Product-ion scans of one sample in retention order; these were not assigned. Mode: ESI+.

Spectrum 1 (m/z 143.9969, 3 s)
122.019 (42), 120.981 (5), 120.024 (36), 102.970 (18), 97.008 (10), 88.023 (8), 84.960 (100), 79.018 (13)

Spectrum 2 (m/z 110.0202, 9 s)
97.010 (5), 96.009 (11), 88.023 (5), 88.004 (6), 87.004 (100), 79.018 (8), 77.999 (5), 67.055 (5), 56.965 (7)

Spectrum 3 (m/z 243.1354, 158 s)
243.138 (100), 202.096 (7), 178.960 (10), 114.955 (6), 57.070 (8)

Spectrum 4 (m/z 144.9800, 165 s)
144.982 (12), 121.966 (100), 103.956 (12), 62.929 (17)

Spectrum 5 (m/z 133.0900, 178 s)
117.959 (29), 112.018 (17), 99.006 (11), 98.007 (65), 90.001 (22), 89.060 (28), 89.002 (100)

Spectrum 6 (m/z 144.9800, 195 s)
144.982 (11), 121.966 (100), 103.956 (11), 62.929 (19)

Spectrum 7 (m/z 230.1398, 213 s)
230.142 (100), 189.114 (13), 175.823 (5), 165.962 (13), 148.087 (24), 144.109 (6), 120.965 (6), 118.950 (6)

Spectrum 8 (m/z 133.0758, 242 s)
133.076 (62), 117.960 (28), 112.018 (13), 110.060 (6), 100.014 (5), 99.006 (5), 98.007 (75), 90.001 (17), 89.002 (100), 88.004 (12)

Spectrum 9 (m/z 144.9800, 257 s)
144.982 (13), 121.966 (100), 103.956 (12), 62.929 (17)

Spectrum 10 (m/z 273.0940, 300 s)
273.093 (100), 169.030 (7), 158.178 (6), 138.959 (6), 121.148 (7)

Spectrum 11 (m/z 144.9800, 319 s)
144.982 (12), 121.966 (100), 103.955 (11), 62.929 (18)

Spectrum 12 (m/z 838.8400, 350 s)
430.914 (9), 362.926 (14), 226.951 (100), 158.964 (50), 90.977 (36)

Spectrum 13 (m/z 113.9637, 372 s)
100.024 (5), 91.001 (11), 90.948 (6), 80.035 (18), 72.937 (18), 71.029 (100), 62.024 (4)

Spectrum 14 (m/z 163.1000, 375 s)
163.098 (28), 141.051 (5), 140.972 (4), 140.030 (4), 123.040 (10), 121.958 (10), 118.035 (33), 100.024 (100), 82.014 (16)

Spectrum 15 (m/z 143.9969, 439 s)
122.019 (43), 120.981 (7), 120.024 (35), 102.970 (17), 97.008 (9), 88.023 (8), 84.960 (100), 79.018 (13)

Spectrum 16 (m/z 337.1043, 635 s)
337.105 (100), 184.073 (12), 51.919 (5), 50.906 (5)

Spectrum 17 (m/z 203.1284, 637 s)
154.990 (17), 131.974 (44), 113.964 (100), 72.937 (8)

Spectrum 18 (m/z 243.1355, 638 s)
243.139 (100), 226.080 (9), 201.114 (9), 178.960 (10), 173.096 (10), 89.078 (8), 85.101 (8), 67.055 (7), 61.042 (7), 57.070 (13)

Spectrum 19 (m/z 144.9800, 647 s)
144.982 (12), 121.966 (100), 103.956 (13), 62.929 (17)

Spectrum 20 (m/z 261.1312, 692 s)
261.132 (100), 230.203 (7), 167.056 (6), 52.042 (6)

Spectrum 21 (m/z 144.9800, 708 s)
144.982 (13), 121.966 (100), 103.955 (10), 62.929 (17)

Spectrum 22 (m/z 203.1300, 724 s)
203.131 (100), 187.098 (9), 186.102 (27), 180.078 (6), 163.111 (10), 163.098 (9), 162.103 (29), 161.107 (9), 140.083 (7), 121.076 (14), 109.092 (6), 64.053 (5)

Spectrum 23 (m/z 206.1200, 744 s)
206.118 (10), 184.002 (13), 165.991 (8), 165.114 (8), 156.991 (13), 133.975 (35), 116.053 (5), 115.964 (100), 58.066 (7)

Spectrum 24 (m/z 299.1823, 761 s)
299.182 (100), 253.178 (5), 162.997 (11), 70.039 (2)

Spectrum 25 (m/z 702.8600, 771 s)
640.971 (7), 449.087 (7), 362.926 (7), 309.757 (6), 269.876 (6), 226.952 (100), 158.964 (55), 140.938 (5), 120.989 (6), 90.977 (59), 71.075 (6), 57.070 (6)

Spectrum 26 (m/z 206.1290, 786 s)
206.132 (7), 184.001 (13), 165.991 (6), 165.113 (10), 164.119 (5), 156.991 (8), 133.975 (28), 124.087 (7), 123.044 (7), 116.053 (6), 115.964 (100), 58.066 (10)

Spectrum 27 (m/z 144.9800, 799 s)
144.982 (12), 121.966 (100), 103.955 (13), 62.929 (18)

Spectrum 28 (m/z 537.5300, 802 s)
421.177 (4), 299.306 (22), 283.284 (6), 282.278 (100), 281.294 (30), 109.102 (5), 71.086 (4)

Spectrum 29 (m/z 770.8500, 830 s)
430.913 (4), 362.926 (14), 226.952 (100), 158.964 (58), 90.977 (47)

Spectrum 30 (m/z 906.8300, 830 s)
430.914 (11), 362.926 (13), 226.952 (100), 158.964 (51), 90.977 (36)

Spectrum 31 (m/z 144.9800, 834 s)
144.982 (11), 121.966 (100), 103.956 (12), 62.929 (18)

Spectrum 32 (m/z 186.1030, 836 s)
186.102 (25), 163.965 (14), 160.087 (8), 154.954 (13), 147.054 (13), 146.072 (8), 145.981 (38), 141.984 (10), 135.970 (13), 134.962 (41), 123.965 (10), 122.965 (100), 119.975 (13), 118.967 (41), 117.960 (22), 116.952 (48), 88.022 (37), 83.086 (7), 76.933 (7)

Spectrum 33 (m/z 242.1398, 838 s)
242.139 (44), 208.885 (7), 201.976 (21), 201.114 (7), 196.972 (7), 178.960 (100), 132.967 (21), 114.956 (52), 77.882 (5)

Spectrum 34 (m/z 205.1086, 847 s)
205.108 (5), 154.990 (17), 131.974 (43), 113.964 (100), 72.937 (8)

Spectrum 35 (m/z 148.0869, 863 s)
148.087 (100), 142.985 (3), 142.026 (3), 139.958 (3), 130.967 (5), 130.007 (3), 125.961 (3), 124.015 (7), 121.028 (4), 120.964 (3), 115.862 (3), 107.951 (7), 104.934 (3), 89.940 (4), 88.953 (21), 84.045 (5), 56.088 (2)

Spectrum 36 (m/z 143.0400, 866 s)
120.024 (26), 97.008 (5), 88.023 (46), 84.960 (15), 79.018 (100), 70.013 (20), 60.958 (5), 56.965 (11)

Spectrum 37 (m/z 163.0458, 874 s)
163.046 (39), 140.972 (10), 140.030 (70), 139.982 (31), 123.040 (9), 122.019 (7), 121.957 (8), 118.035 (30), 116.966 (11), 100.024 (100), 84.960 (11), 82.014 (18), 80.945 (8)

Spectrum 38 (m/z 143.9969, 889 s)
122.019 (60), 120.981 (6), 120.024 (44), 102.970 (18), 97.008 (13), 88.023 (10), 84.960 (100), 79.018 (26), 70.013 (5)

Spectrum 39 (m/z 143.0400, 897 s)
120.981 (5), 120.024 (100), 102.970 (15), 102.013 (9), 97.008 (18), 84.960 (82), 78.997 (4)

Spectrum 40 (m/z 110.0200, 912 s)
97.009 (6), 96.009 (12), 88.023 (9), 88.004 (9), 87.004 (100), 79.018 (9), 77.999 (10), 56.965 (10)

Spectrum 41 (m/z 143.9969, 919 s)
122.019 (47), 120.981 (6), 120.024 (33), 102.970 (18), 97.008 (10), 88.023 (9), 84.960 (100), 79.018 (17)

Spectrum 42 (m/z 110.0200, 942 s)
96.009 (10), 88.023 (5), 87.004 (100), 79.018 (6), 77.999 (9), 56.965 (5)

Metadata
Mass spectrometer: Q Exactive
Sample: run type: blank; method: C18 RP-UHPLC positive, Q Exactive
Title: cheese cultures - Jan 2018
